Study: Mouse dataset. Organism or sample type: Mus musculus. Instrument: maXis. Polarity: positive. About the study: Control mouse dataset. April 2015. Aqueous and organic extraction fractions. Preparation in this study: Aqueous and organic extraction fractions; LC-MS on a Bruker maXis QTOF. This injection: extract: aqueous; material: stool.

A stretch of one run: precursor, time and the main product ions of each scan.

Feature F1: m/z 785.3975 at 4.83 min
strong (>30%): 387.2043 132.0838 573.2817 288.1370
medium (5-30%): 574.2861 213.1237 388.2072 289.1366 545.2731 575.2784 159.0912 545.3040 546.3017 785.4020 399.2079 439.3561 359.2110 116.0645 284.1368 133.0860 181.0590 226.1185 485.2247 303.1790 139.0333 702.3031 155.0961 243.1294 313.1309 697.6957 670.3342 375.1158 431.1906 188.0675 782.7258 127.0835

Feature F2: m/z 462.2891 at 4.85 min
strong (>30%): 308.1127 133.0312 150.0541 104.0509 448.1567 424.1628 269.0646 256.1360 265.1401 449.1570 109.0633 313.2005 162.0974 171.0972 448.3351 134.0612 460.2706 345.1307 220.0780 270.0886 457.1089 278.0540 285.0770 356.1909 226.0875 394.6562 189.0522 169.0985 237.1599 301.1548 208.0867 148.1115 182.1341 319.1368 181.0979 157.1230

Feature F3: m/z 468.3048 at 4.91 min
strong (>30%): 156.0755 110.0707 468.3043
medium (5-30%): 466.2883 111.0763 95.0568 157.0816 345.1745 173.1313 282.1944 344.1702 423.3199 273.1542 465.1855 150.1022 139.0526 231.1702 422.2771 387.2545 413.7975 433.2688 291.1610 402.2679 466.1974 264.0885 197.1384 250.1167
weak (<5%): 221.7751 137.0340 321.2273 220.1391 347.1490 194.0157 156.1466 112.0841 169.0778

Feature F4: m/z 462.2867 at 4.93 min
strong (>30%): 150.0567 133.0336 104.0507 303.1834 460.2818
medium (5-30%): 448.3397 173.0971 151.1141 311.1733 218.1151 313.2129 447.1499 146.0616 340.1536 385.2242 122.0314 266.0370 279.1469 356.8004 250.1059 364.7197 291.1712 318.0889 382.1134 143.0887 262.1076 337.1955 133.1180 183.0961 350.0731 232.1607 232.0303 271.0629 191.0329 323.1313 423.1859

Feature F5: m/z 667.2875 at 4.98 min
strong (>30%): 622.0267 177.0540
medium (5-30%): 244.1100 145.0286 404.0983 167.0856 287.1339 664.3764 293.1069 520.6444 623.0338 664.2932 665.4387 149.1129 495.1921 235.1086 656.3152 189.1207 433.1743 496.2822 197.1065 319.1263 354.0802 355.2159 400.1578 456.2202 447.7242 356.2782 468.2239 445.7093 621.2488 116.0716 365.1588 484.6989 187.1498 259.0076

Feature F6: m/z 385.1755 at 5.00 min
strong (>30%): 385.1749
medium (5-30%): 255.1147 311.0988 367.1641 301.1147 239.1324 238.0902 220.1156 283.1100 302.1246 296.1285
weak (<5%): 351.2360 256.1161 383.1928 280.1854 277.0423 269.9763 121.0638 200.1483 209.1100 211.0811 280.1421 354.2000 218.1211 253.1272 227.1482 246.1573 272.1224 312.1084 367.2441 130.0634 255.1517 108.0845 189.0934 173.1302 174.1357

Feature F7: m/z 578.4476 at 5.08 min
strong (>30%): 578.4504
medium (5-30%): 448.3424 560.4421 114.0981 189.0851 543.3029 449.3520 197.1301 425.1671 445.2975 576.4146 474.2184 246.1229 477.1831 116.0721 563.3162 263.1397 323.1851 515.1291 208.0637 325.6621 366.1312 163.1061 166.1097 215.1233 323.1564 562.4230 124.0781 147.0808 182.0930 306.1036 407.1485 171.1492 356.1129 367.0821 424.1405

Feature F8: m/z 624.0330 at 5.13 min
strong (>30%): 622.0291
medium (5-30%): 540.0049 477.9906 558.0159
weak (<5%): 624.0336

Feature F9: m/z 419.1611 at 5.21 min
strong (>30%): 419.1596
medium (5-30%): 401.1480 345.0872 289.0985 191.0745 265.2145 237.1071 417.3387 295.1372 382.2929 317.0956 261.0680 267.1322 357.1352 306.2220 339.0898 340.2345 400.3334 187.1144
weak (<5%): 141.0651 164.0309 180.1084 220.0949 125.1000 152.0264 120.0774 173.0635 260.1427 272.1487 110.0570 159.1156 228.1620 246.1104 269.0353 365.2848 206.1476

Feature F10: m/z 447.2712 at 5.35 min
strong (>30%): 447.2686
medium (5-30%): 133.0308 110.0720 404.2887 431.2693 150.0573 445.1590 289.1575 228.1851 213.1627 145.0771 133.0981 156.0751 198.1401 430.2023 105.0690 406.3177 262.1129 334.9286 370.0948 333.2226 208.0923 177.0869 187.1471 137.0569 208.1212 161.0924 272.0863 445.2489 135.1280 230.0067 334.2029 259.2062 165.0674 168.1010 187.1117

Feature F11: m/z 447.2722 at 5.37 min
strong (>30%): 447.2721 110.0716
medium (5-30%): 404.2856 145.1003 445.2415 286.1905 157.0991 395.2940 119.0843 136.0598 405.2752 375.2219 131.0823 185.1304 173.1284 104.0528 150.0581 445.1675 428.2531 242.1180 304.1881 135.1179 95.0833 156.0751 189.1582 237.1606 298.0993 147.0688 419.1263 107.0798 289.0967 349.1727 146.1126 180.0960 135.0748 224.1139

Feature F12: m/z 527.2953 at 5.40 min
strong (>30%): 527.2963 485.3153
medium (5-30%): 147.0809 222.0777 271.0501 331.0809 407.2252 382.1021 402.1685 187.1461 137.0598 375.9106 120.0827 401.4105 465.2941 475.4851 157.0712 525.3244 395.1786 195.1234 224.0812 147.1099 157.0538 229.1595 121.0267 313.1251 335.2349 464.2700 482.1624 209.1102 216.0627 255.0703 259.0608 272.2014 374.0876 150.0184

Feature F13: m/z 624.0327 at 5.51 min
strong (>30%): 622.0286
medium (5-30%): 540.0048 477.9893
weak (<5%): 558.0160

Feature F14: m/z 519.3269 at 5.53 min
strong (>30%): 437.3005 173.1319 157.0988 185.1315 219.1330 455.3054 171.1164 133.1014 161.1287 147.1167 191.1438 159.1184 201.1278 107.0822 175.1477 119.0833 471.3163 229.1609 217.1558 215.1415 187.1448 189.1272 201.1624 211.1505 193.1059 131.0834 229.1190 447.2894 143.0856 435.2842 227.1373 203.1458 247.1680 407.2868 501.4117
medium (5-30%): 503.4201

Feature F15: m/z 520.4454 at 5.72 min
strong (>30%): 520.4435
medium (5-30%): 414.3346 503.4220 504.4230 427.2825 197.1257 161.1298 396.3278 133.1008 131.0863 173.1308 175.1490 432.3578 219.1348 145.0981 157.1029 448.3473 185.1291 109.0982 207.1405 215.1414 217.1567 201.1602 119.0861 106.0724 134.1143 188.1498 467.3154 500.3706 502.4276 517.3997 187.1478 234.1209 501.4141 184.0710 439.2890

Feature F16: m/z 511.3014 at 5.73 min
strong (>30%): 511.3010
medium (5-30%): 509.2981 198.0842 473.2544 290.1501 148.0002 189.1262 199.1514 110.0654 145.1018 313.0229 133.0952 448.3646 411.2530 215.1461 180.1043 317.1881 370.2098 220.1333 93.0691 245.0812 134.1028 202.0619 341.6641 99.0551 495.2614 138.0915 377.9970 382.1893 95.0883 173.1077 345.4193 407.2933 159.0805 256.1808 129.1018

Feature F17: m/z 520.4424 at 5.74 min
strong (>30%): 520.4420 414.3368 503.4213
medium (5-30%): 430.3312 173.1319 502.4373 213.1634 485.4044 161.1321 187.1512 185.1305 219.1376 175.1482 159.1139 431.3609 199.1551 147.1170 432.3488 215.1388 191.1424 245.1559 448.3441 131.0837 217.1614 145.0983 427.2762 165.0880 501.3955 503.3260 396.3338 485.3670 180.0976 119.0860 177.1271 449.3013 135.1178

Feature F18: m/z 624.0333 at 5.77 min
strong (>30%): 622.0292
medium (5-30%): 540.0051 477.9865
weak (<5%): 558.0157

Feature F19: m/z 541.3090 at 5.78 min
strong (>30%): 541.3104
medium (5-30%): 427.2064 445.2368 159.1116 338.2624 231.0976 227.1032 184.0735 395.2597 158.0905 173.0946 331.0826 483.2803 523.2836 525.1790 137.0591 410.2265 236.0684 300.0542 390.1973 399.6577 483.6917 155.1440 220.0594 275.1248 178.1426 444.7350 466.2946 239.0740 390.0990 136.0759 229.0328 263.1494 284.1587 408.4950 145.1006

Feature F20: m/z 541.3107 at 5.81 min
strong (>30%): 541.3102 427.2100 445.2253 525.1838 184.0687
medium (5-30%): 226.1565 499.3237 173.1323 166.0894 356.2594 523.2917 538.2820 309.1056 312.2065 499.3542 446.2557 445.2977 445.6855 287.1205 188.0467 454.3149 465.3015 153.0563 497.3266 409.2028 109.1029 504.3173 331.6913 398.2704 478.1445 237.1227 400.1831 455.1878 274.1519 286.1804 305.2248

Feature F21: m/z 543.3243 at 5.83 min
strong (>30%): 543.3268
medium (5-30%): 541.3134 445.2273 525.3059 184.0721 525.1798
weak (<5%): 127.0666 121.1033 425.1700 259.1101 427.2113 525.2068 540.3196 533.2811 463.2462 110.0717 482.3370 230.1124 304.2228 397.2622 527.3068 461.7931 485.2707 175.1509 526.1831 355.2621 528.4222 135.1002 446.7562 526.2882 173.1285 499.3043 250.0797 525.7969 230.0852 296.1301

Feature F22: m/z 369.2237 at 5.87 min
strong (>30%): 369.2234
medium (5-30%): 211.1458 355.9502 159.1122 297.9962 295.1172 266.1395 317.1687 171.1109 182.9705 353.2497 177.0552 175.1128 297.2167 229.1574 285.2048 157.0995 225.1625 320.7425 354.2444 232.0850 367.1831 165.9969 302.6904 241.1186 289.2219 182.0715 296.9355 332.2195 313.0722 280.1455 329.9682 150.1208 152.1048 250.1641 104.0467

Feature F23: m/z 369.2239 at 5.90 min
strong (>30%): 369.2247
medium (5-30%): 107.0860 143.0870 145.1034 243.1388 171.1168 269.1560 297.1938 353.2450 327.0930 183.1122 300.2127 207.1059 299.1894 257.0573 299.0482 124.0744 259.9660 147.1143 159.1169 282.1309 290.9980 139.0966 173.1273 205.0090 293.2151 207.1375 148.1108 240.2048 293.9865 119.0836 154.0748 242.9266 279.1635

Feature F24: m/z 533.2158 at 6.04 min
strong (>30%): 142.9373 447.2447 483.2586 417.2313 465.2513 429.2318
medium (5-30%): 145.0986 530.3475 484.2680 531.3553 157.1035 448.2446 413.2584 514.3285 307.1429 394.3205 418.2391 445.2176 355.2660 531.2950 413.2146 147.1153 201.1232 189.1610 356.2649 414.2697 485.2569 215.1478 494.2368 221.8729 435.2529 511.2533 454.3175 491.2791 316.2457 421.3046

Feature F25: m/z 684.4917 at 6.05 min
strong (>30%): 684.4892
medium (5-30%): 206.1165 666.4871 355.2592 622.0303 511.3439 294.2073 277.1929 471.3420 527.1779 356.2679 229.1502 477.1769 622.2360 485.2246 682.5234 240.0658 372.1642 435.9937 682.4568 518.8111 307.6724 648.4688 480.2202 670.0087 682.3712 135.1117 155.0770 278.1038 283.1246 516.7732 667.4775 177.1027 291.1949 443.6987 474.2962

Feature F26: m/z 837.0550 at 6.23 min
strong (>30%): 431.2758
medium (5-30%): 632.4099 432.2781 632.9125 355.2619 373.2723 633.4132

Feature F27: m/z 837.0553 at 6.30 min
strong (>30%): 431.2757
medium (5-30%): 355.2613 432.2781 373.2721 632.4109 429.2597 632.9135
weak (<5%): 633.4115 447.2435

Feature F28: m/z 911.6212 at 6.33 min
strong (>30%): 467.3158 485.3251 355.2623 373.2721 503.3376 486.3266 439.3191 468.3164 457.3278 449.3049 421.3091
medium (5-30%): 221.1529 229.1585 504.3382 337.2505 356.2649 455.3172 207.1743 431.2918 374.2732 173.1307 171.1154 487.3325 440.3229 247.1671 191.1435 441.3322 469.3279 427.2819 149.1304 459.3414 193.1577 177.1628 422.3123 265.1807 187.1502

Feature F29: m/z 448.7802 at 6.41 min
strong (>30%): 447.2408 429.2299 355.2635 159.1146 430.2338 411.2213
medium (5-30%): 161.1285 427.2191 356.2570 173.1295 149.1306 145.0976 419.2585 253.1915 446.2637 175.1470 225.1667 393.2165 445.2227 289.2309 412.2290 255.2049 133.0990 163.1105 160.1178 431.2508 335.2334 337.2496 171.1224 215.1787 123.0779 373.2721 237.1638 189.1247 241.1926 271.2031

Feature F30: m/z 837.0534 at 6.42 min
strong (>30%): 431.2762
medium (5-30%): 632.4114 432.2791 632.9126 633.4137

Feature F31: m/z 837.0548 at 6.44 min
strong (>30%): 431.2759
medium (5-30%): 632.4105 432.2782 632.9119 633.4117

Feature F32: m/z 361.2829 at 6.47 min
strong (>30%): 324.2874 325.2900 359.3271
medium (5-30%): 341.3167 282.2411 105.0714 145.1001 229.0918 110.0708 147.1121 342.3126 318.1739 352.6769 241.1956 344.2789 306.2821 272.1507 123.0779 174.1420 181.0550 119.0892 332.1720 117.0713 172.1008 270.1101 145.0194 239.1312 262.2138 264.1575 342.1532 235.0994 267.1678 134.8827 135.0770 163.0754 62.0935

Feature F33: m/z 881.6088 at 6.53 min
strong (>30%): 473.3239 455.3130 474.3293
medium (5-30%): 397.2723 355.2610 373.2724 398.2787 409.2993 456.3195 374.2787 437.3045 457.3166 475.3292 199.1491 159.1142 467.2920 411.2936 189.1610 379.2968 120.0791 219.1391 231.1745 129.1012 136.0732 215.1360 167.1064 185.0564 412.2939 419.2992 356.2693 237.1430 787.4439 439.3118 207.1372 223.1291 258.1402

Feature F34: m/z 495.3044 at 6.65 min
strong (>30%): 495.3041
medium (5-30%): 447.2394 438.3566 133.0997 145.1003 439.3664 453.3058 493.3555 484.2784 355.2601 146.0568 465.2440 107.0847 147.0760 447.2956 449.3427 438.9243 448.2345 447.7410 288.2682 438.8489 211.1474 361.1784 138.8175 176.1543 255.2174 367.7248 141.1487 235.0750 350.2055 360.6982 472.1836 355.2046 369.1548 137.0527 448.3713

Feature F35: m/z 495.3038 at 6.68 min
strong (>30%): 495.3085 394.3065 233.1898
medium (5-30%): 438.3600 438.8542 465.3746 438.8445 447.3670 191.1761 149.1300 448.3728 448.2379 447.2529 395.3087 355.2542 402.3278 177.1955 483.2525 305.2198 157.0975 442.3355 215.2325 485.2888 153.0587 481.2652 251.1786 421.2945 193.1682 340.8073 199.1415 291.1916 405.3474 109.0675 176.1585 269.1429 289.1642

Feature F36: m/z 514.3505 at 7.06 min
strong (>30%): 512.3342 514.3515
medium (5-30%): 431.2478 465.2554 429.2304 201.1653 449.2540 180.0991 159.1145 511.2978 329.1165 187.1479 425.2983 447.2334 175.1484 147.1160 149.0983 217.1268 203.1403
weak (<5%): 497.3054 448.2447 453.3033 413.2304 135.1156 161.1309 388.2025 171.1136 494.3198 105.0703 123.0780

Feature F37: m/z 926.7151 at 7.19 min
strong (>30%): 926.7145
medium (5-30%): 120.0794 147.1122 132.0776 136.0758 195.0704 205.1059 924.6947 239.1096 215.1470 317.1773 509.2743 355.2731 651.5259 728.8789 473.3315 494.2906 787.4323 434.7065 652.2271 129.0575 410.3473 564.6460 508.6792 895.4572
weak (<5%): 583.5865 657.8046 796.0675 495.2141 551.7717 821.6909 424.7473 797.8654 821.5044 249.1268 153.1449

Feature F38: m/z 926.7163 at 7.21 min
strong (>30%): 926.7178
medium (5-30%): 136.0755 110.0702 129.0981 243.1385
weak (<5%): 358.2680 371.1714 924.7094 417.3231 287.1406 895.4789 642.4997 701.6650 924.6929 288.1464 535.3433 698.3267 923.5300 191.1157 600.9987 813.7994 201.0925 588.1822 597.8135 848.5605 705.3813 120.0825 736.6259 802.8314 101.1038 677.9971 738.9071 227.1481 429.2457 508.2039 751.3432

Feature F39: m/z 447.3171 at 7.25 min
strong (>30%): 447.3175
medium (5-30%): 445.2929 97.0978 429.3130 133.0989 183.1183 147.1190 271.2002 119.0801 395.2782 169.0985 187.1474 189.1631 251.1765 145.1029 264.2126 199.1450 221.1649 308.6961 141.0139 153.1003 371.2058 105.0683 227.1721 154.0995 336.1425 166.0917 191.1377 247.1636
weak (<5%): 161.0949 255.0478 275.2072 291.0218 360.0483 165.0903 270.3360

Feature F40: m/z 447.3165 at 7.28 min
strong (>30%): 447.3153
medium (5-30%): 161.1323 135.1141 212.1052 159.1184 271.2072 153.0957 254.1939 145.1023 213.1686 133.0992 324.1733 149.0959 293.1310 255.2179 253.1960 277.1897 315.1356 333.2348 251.1440 119.0858 174.1372 418.7108 244.1940 402.1682 134.1119 147.0760 297.9652 357.2179 98.0553 358.4113 129.0983 344.2625 162.0082 191.9035 238.9724
